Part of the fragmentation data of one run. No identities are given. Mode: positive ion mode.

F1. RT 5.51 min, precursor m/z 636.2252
# S >30%
58.066
# M 5-30%
59.959 / 82.930 / 101.861 / 110.065 / 333.831 / 333.865 / 636.216

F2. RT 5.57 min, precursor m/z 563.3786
# S >30%
177.089 / 207.099 / 223.131 / 253.141
# M 5-30%
69.070 / 193.120 / 274.046 / 283.150 / 329.193 / 333.819 / 333.855 / 333.906

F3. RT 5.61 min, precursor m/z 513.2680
# S >30%
351.215 / 513.269
# M 5-30%
161.096 / 189.092 / 321.039 / 323.149 / 351.145
# W <5%
105.070 / 133.101 / 179.107 / 196.035 / 207.102 / 333.206 / 339.053

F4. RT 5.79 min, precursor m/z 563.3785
# S >30%
177.088 / 207.099 / 223.130 / 253.141
# M 5-30%
193.120 / 283.151 / 329.194 / 433.512
# W <5%
96.032 / 173.963 / 211.762 / 243.220

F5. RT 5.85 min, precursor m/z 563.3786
# S >30%
177.089 / 207.099 / 223.130 / 253.141
# M 5-30%
193.120 / 283.152 / 299.181 / 329.194 / 333.835 / 333.872 / 489.222 / 550.722
# W <5%
182.142 / 251.955

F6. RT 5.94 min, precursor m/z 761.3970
# S >30%
761.395
# M 5-30%
57.085 / 72.896 / 134.974 / 180.987 / 333.775 / 333.811 / 440.505 / 501.230 / 670.295 / 746.398

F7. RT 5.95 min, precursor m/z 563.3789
# S >30%
177.088 / 207.099 / 223.130 / 253.141
# M 5-30%
131.107 / 152.055 / 193.119 / 283.151 / 299.184 / 329.193 / 333.844 / 333.883 / 369.224 / 400.104

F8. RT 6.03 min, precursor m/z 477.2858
# S >30%
367.228 / 385.237 / 459.274 / 477.289
# M 5-30%
97.102 / 125.096 / 189.112 / 193.123 / 233.153 / 273.149 / 333.870 / 349.217 / 403.248 / 441.263

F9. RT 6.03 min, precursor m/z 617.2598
# S >30%
617.254
# M 5-30%
82.917 / 95.029 / 333.865 / 379.754 / 455.213 / 527.523

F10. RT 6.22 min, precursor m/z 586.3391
# S >30%
484.270 / 512.264
# M 5-30%
340.117 / 341.126 / 358.128 / 412.176 / 494.255
# W <5%
342.132 / 384.181 / 394.163 / 410.198 / 420.181 / 438.192

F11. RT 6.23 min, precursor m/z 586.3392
# S >30%
484.270 / 512.265
# M 5-30%
340.118 / 341.126 / 358.129 / 410.196 / 412.176 / 438.192
# W <5%
326.103 / 342.134 / 384.181 / 420.182 / 494.254 / 586.343

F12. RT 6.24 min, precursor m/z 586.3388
# S >30%
484.270 / 512.265
# M 5-30%
340.119 / 341.125 / 358.128 / 412.175 / 438.191
# W <5%
85.066 / 202.219 / 342.134 / 384.184 / 410.196 / 420.186 / 494.255

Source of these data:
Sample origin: Berberis aquifolium
Acquired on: Orbitrap Fusion
Sample: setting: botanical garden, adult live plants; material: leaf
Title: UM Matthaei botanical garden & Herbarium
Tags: Plant peptides
